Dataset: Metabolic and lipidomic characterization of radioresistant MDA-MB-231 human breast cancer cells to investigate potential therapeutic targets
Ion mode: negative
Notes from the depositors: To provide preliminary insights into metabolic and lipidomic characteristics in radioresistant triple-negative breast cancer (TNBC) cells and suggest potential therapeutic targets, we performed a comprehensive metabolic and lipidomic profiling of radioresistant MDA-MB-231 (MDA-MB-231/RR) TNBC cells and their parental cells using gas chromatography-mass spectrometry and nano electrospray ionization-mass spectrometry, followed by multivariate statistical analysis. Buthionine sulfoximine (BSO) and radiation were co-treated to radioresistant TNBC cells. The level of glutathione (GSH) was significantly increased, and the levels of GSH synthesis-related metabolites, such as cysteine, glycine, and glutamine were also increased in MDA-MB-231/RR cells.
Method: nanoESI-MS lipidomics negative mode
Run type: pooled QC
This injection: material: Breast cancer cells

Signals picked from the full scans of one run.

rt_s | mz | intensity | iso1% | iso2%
24 | 577.7 | 4.8e3 | - | -
24 | 609.4 | 4.7e3 | - | -
24 | 762.7 | 3.1e3 | 57 | -
24 | 606.0 | 3.2e3 | - | -
24 | 550.6 | 3.1e3 | - | -
24 | 862.8 | 2.9e3 | - | -
24 | 886.6 | 7.0e3 | - | -
24 | 608.0 | 6.3e3 | - | -
24 | 834.4 | 4.1e3 | - | -
24 | 591.0 | 3.9e3 | - | -
24 | 613.4 | 3.8e3 | - | -
24 | 509.5 | 3.8e3 | - | -
24 | 1061.6 | 3.4e3 | - | -
24 | 792.5 | 2.8e3 | - | -
24 | 719.6 | 4.4e3 | - | -
24 | 617.0 | 4.1e3 | - | -
24 | 887.3 | 3.5e3 | 89 | -
24 | 631.0 | 3.5e3 | - | -
24 | 869.5 | 2.9e3 | - | -
24 | 484.2 | 2.9e3 | - | -
24 | 588.0 | 6.4e3 | - | -
24 | 758.2 | 5.6e3 | - | -
24 | 508.5 | 4.5e3 | - | -
24 | 616.9 | 4.5e3 | - | -
24 | 533.1 | 3.3e3 | - | -
24 | 764.5 | 3.0e3 | - | -
25 | 509.0 | 6.7e3 | - | -
25 | 614.1 | 4.8e3 | - | -
25 | 864.6 | 3.7e3 | 71 | -
25 | 1040.9 | 3.2e3 | - | -
25 | 862.5 | 3.2e3 | - | -
25 | 889.5 | 3.1e3 | - | -
25 | 836.9 | 3.0e3 | - | -
25 | 583.8 | 7.4e3 | - | -
25 | 580.2 | 5.0e3 | - | -
25 | 1041.6 | 4.1e3 | - | -
25 | 589.4 | 3.3e3 | - | -
25 | 565.7 | 6.9e3 | - | -
25 | 568.2 | 6.3e3 | - | -
25 | 538.7 | 5.1e3 | - | -
25 | 618.0 | 3.6e3 | - | -
25 | 549.0 | 3.3e3 | - | -
25 | 820.5 | 3.2e3 | - | -
25 | 609.2 | 6.9e3 | - | -
25 | 718.6 | 6.1e3 | - | -
25 | 835.6 | 5.2e3 | - | -
25 | 606.4 | 4.6e3 | - | -
25 | 599.9 | 4.2e3 | - | -
25 | 510.1 | 3.9e3 | - | -
25 | 634.0 | 3.1e3 | - | -
25 | 612.6 | 6.3e3 | - | -
25 | 1014.6 | 3.4e3 | - | -
25 | 1013.6 | 2.9e3 | - | -
25 | 805.9 | 2.9e3 | - | -
25 | 560.6 | 6.9e3 | - | -
25 | 611.4 | 6.0e3 | - | -
25 | 589.0 | 5.0e3 | - | -
25 | 757.8 | 4.8e3 | - | -
25 | 888.7 | 4.5e3 | - | -
25 | 551.1 | 4.4e3 | - | -
25 | 579.3 | 3.4e3 | - | -
25 | 792.4 | 3.0e3 | - | -
25 | 761.7 | 6.4e3 | - | -
25 | 557.1 | 5.0e3 | - | -
25 | 783.6 | 4.2e3 | - | -
25 | 614.9 | 3.6e3 | - | -
25 | 791.5 | 3.5e3 | - | -
25 | 626.3 | 3.2e3 | - | -
25 | 766.7 | 2.8e3 | - | -
25 | 748.6 | 7.2e3 | - | -
25 | 533.8 | 3.7e3 | - | -
25 | 1069.6 | 3.4e3 | - | -
25 | 732.4 | 3.0e3 | - | -
25 | 804.4 | 3.0e3 | - | -
25 | 1061.9 | 2.9e3 | - | -
26 | 511.1 | 6.4e3 | - | -
26 | 806.9 | 5.1e3 | - | -
26 | 596.7 | 3.6e3 | - | -
26 | 773.7 | 3.6e3 | - | -
26 | 812.4 | 3.0e3 | - | -
26 | 616.4 | 6.2e3 | - | -
26 | 750.6 | 4.1e3 | - | -
26 | 844.5 | 4.0e3 | - | -
26 | 1065.3 | 3.6e3 | - | -
26 | 762.4 | 3.6e3 | - | -
26 | 716.7 | 2.9e3 | 68 | -
26 | 887.6 | 7.3e3 | - | -
26 | 616.1 | 6.8e3 | 56 | -
26 | 818.5 | 6.6e3 | 57 | -
26 | 808.8 | 5.8e3 | - | -
26 | 558.3 | 4.6e3 | - | -
26 | 775.6 | 3.7e3 | - | -
26 | 836.1 | 3.7e3 | - | -
26 | 805.5 | 3.6e3 | - | -
26 | 1062.7 | 3.1e3 | - | -
26 | 609.8 | 5.5e3 | - | -
26 | 632.1 | 4.3e3 | - | -
26 | 597.3 | 4.2e3 | - | -
26 | 831.4 | 4.1e3 | - | -
26 | 865.5 | 3.0e3 | - | -
26 | 776.5 | 4.2e3 | 41 | -
26 | 722.6 | 3.7e3 | - | -
26 | 666.2 | 3.2e3 | - | -
26 | 619.2 | 3.1e3 | - | -
26 | 582.1 | 5.2e3 | - | -
26 | 642.1 | 4.8e3 | - | -
26 | 534.1 | 3.9e3 | - | -
26 | 832.8 | 3.6e3 | - | -
26 | 762.7 | 3.4e3 | - | -
26 | 883.7 | 3.3e3 | - | -
26 | 578.6 | 3.3e3 | - | -
26 | 746.5 | 3.2e3 | - | -
26 | 549.5 | 2.8e3 | - | -
26 | 807.1 | 6.3e3 | - | -
26 | 613.6 | 4.2e3 | - | -
26 | 783.8 | 4.0e3 | - | -
26 | 580.7 | 3.8e3 | - | -
26 | 1069.1 | 3.2e3 | - | -
27 | 582.7 | 7.2e3 | - | -
27 | 567.1 | 5.6e3 | - | -
27 | 590.1 | 5.4e3 | - | -
27 | 511.4 | 5.1e3 | - | -
27 | 580.3 | 4.7e3 | - | -
27 | 836.5 | 4.3e3 | 70 | -
27 | 615.2 | 3.6e3 | - | -
27 | 762.3 | 3.4e3 | - | -
27 | 579.4 | 3.2e3 | - | -
27 | 1069.7 | 3.2e3 | - | -
27 | 764.6 | 3.2e3 | - | -
27 | 623.3 | 3.0e3 | - | -
27 | 592.0 | 5.8e3 | - | -
27 | 581.8 | 3.9e3 | - | -
27 | 834.5 | 3.7e3 | - | -
27 | 617.4 | 3.4e3 | - | -
27 | 600.6 | 3.1e3 | - | -
27 | 811.4 | 3.0e3 | - | -
27 | 612.0 | 7.1e3 | - | -
27 | 790.4 | 6.4e3 | - | -
27 | 567.1 | 6.0e3 | - | -
27 | 559.5 | 6.0e3 | - | -
27 | 1012.5 | 3.3e3 | - | -
27 | 1088.3 | 3.2e3 | - | -
27 | 1042.3 | 3.5e3 | - | -
27 | 634.2 | 3.2e3 | - | -
27 | 835.6 | 5.8e3 | 60 | -
27 | 537.8 | 5.4e3 | - | -
27 | 819.5 | 4.4e3 | - | -
27 | 540.1 | 4.2e3 | 49 | -
27 | 749.5 | 3.3e3 | - | -
27 | 538.7 | 4.2e3 | - | -
27 | 1040.6 | 3.9e3 | - | -
27 | 599.1 | 3.6e3 | - | -
27 | 721.6 | 3.3e3 | - | -
27 | 549.3 | 3.2e3 | - | -
27 | 1014.1 | 2.8e3 | - | -
27 | 569.2 | 4.0e3 | - | -
27 | 1067.8 | 3.9e3 | - | -
27 | 632.6 | 3.2e3 | - | -
27 | 1039.6 | 3.1e3 | 103 | -
27 | 792.5 | 2.9e3 | - | -
27 | 748.6 | 5.6e3 | - | -
27 | 577.1 | 3.9e3 | - | -
27 | 810.7 | 3.9e3 | - | -
27 | 831.4 | 3.7e3 | - | -
27 | 636.9 | 3.4e3 | - | -
28 | 583.7 | 5.8e3 | - | -
28 | 595.6 | 4.8e3 | - | -
28 | 722.5 | 4.4e3 | - | -
28 | 569.1 | 3.9e3 | - | -
28 | 805.9 | 3.5e3 | - | -
28 | 626.1 | 3.5e3 | - | -
28 | 745.6 | 3.4e3 | - | -
28 | 766.4 | 3.2e3 | - | -
28 | 615.7 | 5.9e3 | - | -
28 | 538.7 | 5.6e3 | - | -
28 | 606.4 | 4.6e3 | - | -
28 | 1040.5 | 4.4e3 | 71 | -
28 | 632.2 | 3.9e3 | - | -
28 | 888.4 | 3.8e3 | - | -
28 | 507.1 | 3.6e3 | - | -
28 | 817.9 | 3.4e3 | - | -
28 | 634.8 | 3.4e3 | - | -
28 | 857.6 | 3.1e3 | - | -
28 | 816.4 | 3.0e3 | - | -
28 | 758.3 | 6.1e3 | - | -
28 | 558.3 | 5.3e3 | - | -
28 | 790.4 | 5.3e3 | 66 | -
28 | 833.7 | 4.0e3 | 76 | -
28 | 618.1 | 4.6e3 | - | -
28 | 578.1 | 6.6e3 | - | -
28 | 582.0 | 5.5e3 | - | -
28 | 749.7 | 4.1e3 | - | -
28 | 762.4 | 3.5e3 | - | -
28 | 599.0 | 3.4e3 | - | -
28 | 862.5 | 3.2e3 | - | -
28 | 837.5 | 3.2e3 | - | -
28 | 623.2 | 2.9e3 | - | -
28 | 560.0 | 6.8e3 | - | -
28 | 509.2 | 6.4e3 | - | -
28 | 579.0 | 4.3e3 | - | -
